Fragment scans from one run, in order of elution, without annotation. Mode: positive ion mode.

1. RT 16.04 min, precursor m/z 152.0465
138.980 10
133.975 9
116.972 3
115.964 14
111.021 73
100.014 9
97.010 12
91.009 3
88.005 100
79.000 22
69.994 4

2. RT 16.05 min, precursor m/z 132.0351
117.960 11
116.972 7
115.964 13
112.018 10
111.021 13
100.015 5
98.997 3
98.008 9
97.010 10
93.003 3
91.009 7
89.002 67
88.005 100
79.997 11
79.000 17

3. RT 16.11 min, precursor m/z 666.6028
643.588 28
625.577 2
414.323 5
407.301 3
391.306 29
389.292 3
194.030 10
178.035 3
171.014 100
162.040 3
155.019 23
153.003 43
137.009 17
121.014 3

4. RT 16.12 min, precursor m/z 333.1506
333.151 100
331.135 14
329.120 8
283.115 2
281.099 4
279.104 1
279.083 1
278.097 2
277.089 1
275.073 2
265.088 1
264.081 1
255.067 1
241.052 3
237.057 2
227.051 1
223.041 2
215.051 1

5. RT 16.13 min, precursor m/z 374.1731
358.235 15
335.151 100
333.136 14
279.089 38
266.068 9
243.052 12
227.058 15
225.042 72
223.027 10
205.052 10
203.021 20
199.027 10
189.006 56
185.011 25
174.990 25
170.995 14
169.016 13
157.016 15

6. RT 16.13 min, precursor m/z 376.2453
376.246 100
358.235 2
335.151 15
333.136 3
279.089 5
266.068 2
243.053 2
239.058 2
227.058 3
225.042 11
223.026 2
215.772 2
203.021 4
189.006 8
185.011 3
174.990 5
170.995 3
157.016 2

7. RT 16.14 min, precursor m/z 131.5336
115.964 11
111.021 10
107.137 4
97.010 12
88.005 100
79.000 17
50.982 4

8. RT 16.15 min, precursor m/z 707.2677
675.243 54
657.230 30
643.215 6
631.253 14
626.211 12
599.226 8
582.222 5
551.203 5
550.198 16
458.551 5
427.257 100
410.230 5
377.352 5
217.864 6
169.058 7
152.032 11
151.048 9
50.063 5

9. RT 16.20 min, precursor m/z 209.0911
197.888 5
193.072 100
192.088 28
182.101 7
174.077 46
165.077 7
139.057 11
138.058 12
121.052 10
121.047 21
120.048 16
114.001 5
97.995 5
96.996 6
73.048 20
72.045 62

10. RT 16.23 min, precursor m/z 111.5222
103.912 3
98.008 7
97.010 16
91.006 6
89.002 59
88.005 100
85.947 3
85.077 4
79.997 15
79.000 21
72.928 3
70.066 33
60.981 3

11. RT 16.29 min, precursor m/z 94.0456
90.917 3
87.095 4
80.036 4
71.030 100
62.025 31

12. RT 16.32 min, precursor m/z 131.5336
116.972 4
115.964 11
111.021 7
109.016 2
100.014 3
97.010 11
88.005 100
78.999 26
69.995 3

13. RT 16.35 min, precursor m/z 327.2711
327.271 100
322.875 6
316.085 6
298.716 5
248.896 5
234.203 6
219.779 6
154.021 6
118.032 17
95.016 69
83.086 8
77.006 43
68.091 6

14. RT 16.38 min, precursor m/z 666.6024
643.587 27
532.829 2
414.321 4
391.305 27
389.289 3
194.030 8
184.073 12
178.035 4
171.014 100
162.040 2
155.019 20
153.003 39
137.009 20
121.014 5

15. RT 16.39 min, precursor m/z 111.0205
102.873 5
97.010 10
88.005 100
87.004 6
79.000 31
77.999 4
70.066 23

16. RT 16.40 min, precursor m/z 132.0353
118.968 5
117.960 10
116.972 5
115.964 19
112.018 11
111.021 14
100.014 9
98.008 11
97.010 18
91.009 6
89.003 84
88.005 100
79.997 14
79.000 21
65.979 3

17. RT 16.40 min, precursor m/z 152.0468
139.988 2
138.980 9
133.975 9
116.972 3
115.964 13
111.021 81
100.014 8
97.010 14
91.009 4
88.005 100
79.000 24
69.994 4

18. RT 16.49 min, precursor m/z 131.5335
119.871 3
119.864 3
115.964 15
111.021 7
97.010 8
88.005 100
79.000 27
69.994 4
54.024 3

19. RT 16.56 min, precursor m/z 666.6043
643.587 30
625.577 3
414.321 4
391.305 30
389.289 4
360.055 2
309.692 2
234.787 3
194.030 10
184.073 9
178.035 5
171.014 100
162.040 3
155.019 21
153.003 43
137.009 21
121.014 4

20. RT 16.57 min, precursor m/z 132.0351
117.960 8
116.972 9
115.964 17
112.018 11
111.021 14
100.014 6
98.008 11
97.010 16
91.009 6
89.002 67
88.005 100
79.997 9
79.000 17
71.056 2
67.062 3
67.032 2
58.066 3

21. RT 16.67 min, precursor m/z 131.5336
116.972 7
115.964 12
111.021 12
97.010 5
93.043 3
88.005 100
79.000 20
66.958 3

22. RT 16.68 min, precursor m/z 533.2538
533.255 100
518.230 1
515.206 1
505.259 1
488.255 1
477.265 2
476.256 2
474.241 1
473.233 1
461.265 1
461.233 11
460.226 11
446.241 1
446.211 2
445.203 1
433.239 5
195.003 1

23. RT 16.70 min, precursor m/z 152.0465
139.988 2
138.980 8
133.975 8
116.972 3
115.964 13
111.021 72
100.014 7
97.010 12
91.009 3
88.005 100
79.000 20
69.994 4

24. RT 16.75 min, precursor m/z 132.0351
117.960 7
116.972 10
115.964 15
112.018 12
111.021 22
100.014 9
98.008 3
97.010 13
89.003 64
88.005 100
83.048 3
82.053 3
79.997 13
78.999 15

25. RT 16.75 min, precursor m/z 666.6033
643.588 30
625.579 3
414.322 4
391.306 30
378.369 2
194.030 7
184.073 3
178.035 4
171.014 100
155.019 28
153.003 40
137.009 20
121.014 5

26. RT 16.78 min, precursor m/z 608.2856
608.287 66
557.877 2
549.273 100
534.249 9
520.236 5
476.245 14
461.222 5
165.992 2

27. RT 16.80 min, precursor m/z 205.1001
205.100 100
187.914 3
164.094 3
159.978 3
154.990 11
139.977 4
135.970 3
131.974 11
127.916 3
113.964 47
110.854 3
110.072 3
92.121 3
85.077 6
72.938 4

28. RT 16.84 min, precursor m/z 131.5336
116.972 6
115.964 14
111.021 10
100.014 7
97.010 9
89.071 3
88.958 3
88.005 100
79.000 27
58.066 4
57.942 4

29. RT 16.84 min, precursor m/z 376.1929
376.193 13
335.167 100
333.151 18
331.135 6
283.114 2
237.057 3

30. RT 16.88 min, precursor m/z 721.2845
721.281 12
689.259 100
659.245 10
658.239 48
657.228 6
599.227 23
563.885 6
544.973 6
513.190 13
368.866 5
170.927 5
125.926 5
86.973 5
84.864 4
67.999 5
63.891 5

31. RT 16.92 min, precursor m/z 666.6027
643.587 27
625.579 3
414.322 8
391.306 27
389.289 2
194.030 8
186.184 2
178.035 5
171.014 100
156.998 2
155.019 21
153.003 33
137.009 16

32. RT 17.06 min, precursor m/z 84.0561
84.056 100
67.030 3
57.054 88
57.047 11
56.050 59

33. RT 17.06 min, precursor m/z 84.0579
84.056 100
67.030 4
57.054 100
56.050 73

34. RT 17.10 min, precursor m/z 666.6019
643.588 25
580.831 2
505.610 2
414.320 4
391.306 29
389.289 2
348.132 2
258.255 2
194.030 8
178.035 3
171.014 100
162.040 3
155.019 20
153.004 41
137.009 21
121.014 3
55.037 2

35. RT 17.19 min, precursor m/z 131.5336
124.168 3
116.972 5
115.964 12
111.021 11
97.010 16
88.005 100
78.999 20
62.039 3
50.071 2

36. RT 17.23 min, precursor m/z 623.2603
607.254 21
581.276 20
566.253 14
565.245 63
547.234 20
538.257 100
537.248 11
523.234 14
521.253 42
504.245 9
503.245 29
493.260 27
477.266 9
466.237 8
465.229 26
451.214 25
141.187 7
122.924 7

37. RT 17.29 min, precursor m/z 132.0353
125.042 3
118.968 3
117.960 8
116.972 9
115.964 13
112.019 15
111.021 14
100.015 9
98.008 9
97.010 9
89.003 54
88.005 100
83.048 3
82.053 6
79.997 14
79.000 16
76.095 4
59.074 5

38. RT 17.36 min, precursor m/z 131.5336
116.972 9
115.965 14
111.021 11
97.010 14
88.005 100
81.103 5
79.000 19

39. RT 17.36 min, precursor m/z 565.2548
550.257 100
549.251 9
539.263 2
535.234 6
523.271 3
521.218 5
478.235 3
477.229 20
476.219 3
463.213 20
462.204 5
450.240 4
449.233 6
435.218 15
421.239 3
407.222 4
319.228 2
203.962 2

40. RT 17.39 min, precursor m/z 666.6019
643.587 24
588.163 3
505.299 2
414.321 2
391.306 22
389.290 4
194.030 8
178.035 3
171.014 100
162.040 4
155.019 21
153.003 37
137.009 16
121.014 3

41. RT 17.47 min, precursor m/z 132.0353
117.960 8
116.972 8
115.964 13
112.018 13
111.020 13
100.014 7
98.008 8
97.010 17
91.009 5
89.002 59
88.005 100
83.049 3
79.997 12
78.999 13
77.948 2
69.986 2

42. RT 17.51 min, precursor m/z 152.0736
152.074 4
139.988 2
138.980 9
133.975 8
116.972 4
115.964 13
112.083 3
111.092 5
111.021 82
110.072 3
109.076 4
100.014 10
97.010 11
91.009 4
88.005 100
79.000 22
70.066 2
69.994 4

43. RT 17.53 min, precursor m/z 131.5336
115.964 20
111.021 19
100.014 6
97.010 10
88.005 100
79.000 21
50.071 5

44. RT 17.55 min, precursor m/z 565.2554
550.257 100
549.250 9
539.264 3
535.233 4
525.917 2
523.271 2
521.220 4
478.235 4
477.229 21
476.220 5
463.212 20
462.205 5
450.240 2
449.234 9
435.217 19
421.239 3
407.223 4
215.750 6

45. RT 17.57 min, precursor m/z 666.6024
643.587 32
625.575 2
414.322 4
407.301 3
391.306 33
389.290 3
194.030 9
178.035 4
171.014 100
162.040 2
155.019 22
153.003 40
137.009 19
121.014 6

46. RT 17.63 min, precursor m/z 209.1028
192.069 100
191.085 24
181.100 6
173.074 59
164.074 9
163.098 5
150.022 5
146.063 7
145.079 3
138.058 21
120.048 30
117.960 3
96.996 9
78.985 5
72.045 59

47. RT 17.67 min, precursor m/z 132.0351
118.967 3
117.960 6
116.972 6
115.964 15
112.018 11
111.021 14
100.014 7
98.008 10
97.010 10
94.081 2
91.009 4
89.002 55
88.005 100
79.997 7
78.999 11

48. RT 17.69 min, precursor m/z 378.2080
378.210 21
363.161 4
355.193 52
337.182 100
335.167 47
333.151 10
237.058 5
221.144 4
217.272 6
186.896 4
183.011 5
174.114 4
148.925 4
136.060 4
130.938 5
74.965 4

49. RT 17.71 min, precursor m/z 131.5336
116.972 5
115.964 16
114.091 6
111.020 13
97.010 18
92.030 4
88.005 100
87.984 5
79.000 27

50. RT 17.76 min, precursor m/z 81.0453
81.045 69
79.055 9
54.035 100
53.998 4

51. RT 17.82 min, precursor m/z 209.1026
192.069 100
191.085 26
181.100 7
173.074 61
164.082 4
164.074 9
163.098 9
150.022 4
146.063 5
145.079 3
138.058 23
120.048 27
117.960 4
96.996 8
78.986 3
72.045 51

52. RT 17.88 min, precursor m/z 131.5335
115.964 15
111.021 7
97.010 5
88.005 100
79.000 29

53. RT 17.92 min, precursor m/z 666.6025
643.587 27
414.322 4
407.300 3
391.306 31
389.290 4
194.030 8
178.035 4
171.014 100
162.040 3
155.019 20
153.003 41
137.008 19
121.014 5

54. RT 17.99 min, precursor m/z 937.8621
937.862 100
449.293 4
435.279 5
252.018 6
247.012 7
236.023 4
232.997 9
230.981 6
229.001 90
214.986 39
213.006 28
210.991 15
198.991 12
197.012 24
196.975 10
194.996 15
180.980 5
179.002 5

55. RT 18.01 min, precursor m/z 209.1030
192.069 100
191.085 23
181.100 6
173.074 53
164.082 6
164.074 8
163.098 9
163.090 3
150.022 4
146.063 5
145.079 3
138.058 22
120.048 25
117.960 3
111.056 2
96.996 6
78.986 4
72.045 45

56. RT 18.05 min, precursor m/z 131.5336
120.013 4
116.972 4
115.964 19
111.020 11
97.010 12
88.005 100
80.080 4
78.999 14
56.952 4

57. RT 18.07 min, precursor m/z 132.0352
119.903 4
117.960 8
116.972 7
115.964 17
112.018 19
111.021 17
109.016 3
105.045 4
100.014 11
98.008 16
97.010 18
89.003 74
88.005 100
79.997 14
78.999 18
59.061 4
52.052 3
51.074 3

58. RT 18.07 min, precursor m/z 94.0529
67.055 43
54.035 32
53.027 99
52.019 100

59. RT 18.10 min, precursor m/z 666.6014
643.588 37
625.576 4
414.321 6
407.301 3
391.306 36
389.291 3
194.030 10
178.035 4
171.014 100
162.040 3
155.019 24
153.004 41
137.009 20
121.014 5

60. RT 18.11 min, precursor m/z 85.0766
85.077 100
68.050 18
58.066 9
51.049 3

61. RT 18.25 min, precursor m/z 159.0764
147.845 4
136.050 5
132.056 23
118.040 23
117.960 10
117.066 6
113.071 36
105.045 7
101.080 4
99.875 3
88.059 7
87.056 11
83.061 6
72.082 5
72.045 14
71.061 100
66.035 15
60.045 5

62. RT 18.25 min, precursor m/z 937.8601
937.862 100
449.294 5
435.278 7
252.017 6
247.012 10
236.022 4
232.997 6
230.981 7
229.002 84
214.986 38
213.007 32
210.991 15
198.991 14
197.012 21
196.976 6
194.996 14
180.980 4
179.001 7

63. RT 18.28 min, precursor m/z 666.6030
643.587 28
625.579 2
414.322 3
407.300 2
391.306 27
389.290 4
194.030 8
178.035 4
171.014 100
162.040 2
155.019 23
153.003 46
137.009 21
121.014 6

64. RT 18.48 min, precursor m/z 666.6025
643.587 23
414.322 3
407.301 3
391.306 23
389.290 3
194.030 9
178.035 5
171.014 100
162.040 3
155.019 24
153.003 46
137.009 22
121.014 6

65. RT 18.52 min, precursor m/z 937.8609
937.862 100
449.294 3
435.279 6
252.018 5
248.991 3
247.012 10
232.997 5
230.981 9
229.001 93
214.986 43
213.007 36
210.991 18
198.991 15
197.012 22
196.975 12
194.996 13
180.980 7
179.001 6

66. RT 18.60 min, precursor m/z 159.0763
136.051 4
132.056 17
118.040 20
117.960 3
113.071 40
105.046 3
100.076 2
99.056 3
91.030 4
88.059 4
87.056 6
83.061 4
72.045 7
71.061 100
66.035 11
59.061 3

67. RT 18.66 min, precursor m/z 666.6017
643.588 29
625.574 3
414.322 5
407.301 2
391.306 28
389.291 3
194.030 9
178.035 4
171.014 100
162.040 3
155.019 22
153.003 36
137.008 19
121.014 3

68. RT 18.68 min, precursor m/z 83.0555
67.030 3
57.054 100
56.050 72

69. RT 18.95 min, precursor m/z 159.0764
136.051 5
132.056 19
119.048 2
118.040 25
117.066 2
113.071 38
91.029 5
88.059 2
87.056 4
83.061 3
72.081 3
72.045 6
71.061 100
66.034 14

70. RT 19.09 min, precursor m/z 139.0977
139.098 100
122.097 5
122.071 25
113.964 4
112.087 8
110.072 4
107.061 7
98.072 10
97.076 18
97.064 7
96.081 8
96.056 6
95.061 5
94.066 5
83.061 4
81.045 6
70.066 4
56.050 6

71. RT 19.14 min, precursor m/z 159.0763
136.051 4
132.056 14
118.040 21
117.066 3
113.071 33
105.045 3
91.029 4
88.059 2
87.056 2
83.061 3
72.045 9
71.061 100
66.034 13

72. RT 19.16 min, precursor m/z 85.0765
85.077 100
75.920 2
68.050 14
58.066 11
55.055 2

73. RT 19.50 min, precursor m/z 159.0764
136.051 6
132.056 21
118.040 28
117.066 2
113.071 33
105.045 5
91.030 5
72.045 8
71.061 100
67.030 2
66.034 15

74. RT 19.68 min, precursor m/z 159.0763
136.051 5
132.056 14
118.040 26
117.066 4
113.071 34
107.061 2
105.045 2
91.030 4
83.061 3
77.014 3
72.045 7
71.061 100
67.030 2
66.035 13

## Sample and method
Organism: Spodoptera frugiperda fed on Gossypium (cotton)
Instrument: Q Exactive
Preparation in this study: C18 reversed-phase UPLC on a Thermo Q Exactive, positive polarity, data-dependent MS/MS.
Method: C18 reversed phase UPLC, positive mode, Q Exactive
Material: larval midgut content
Dataset: Massive Cotton pos gutcontent faeces
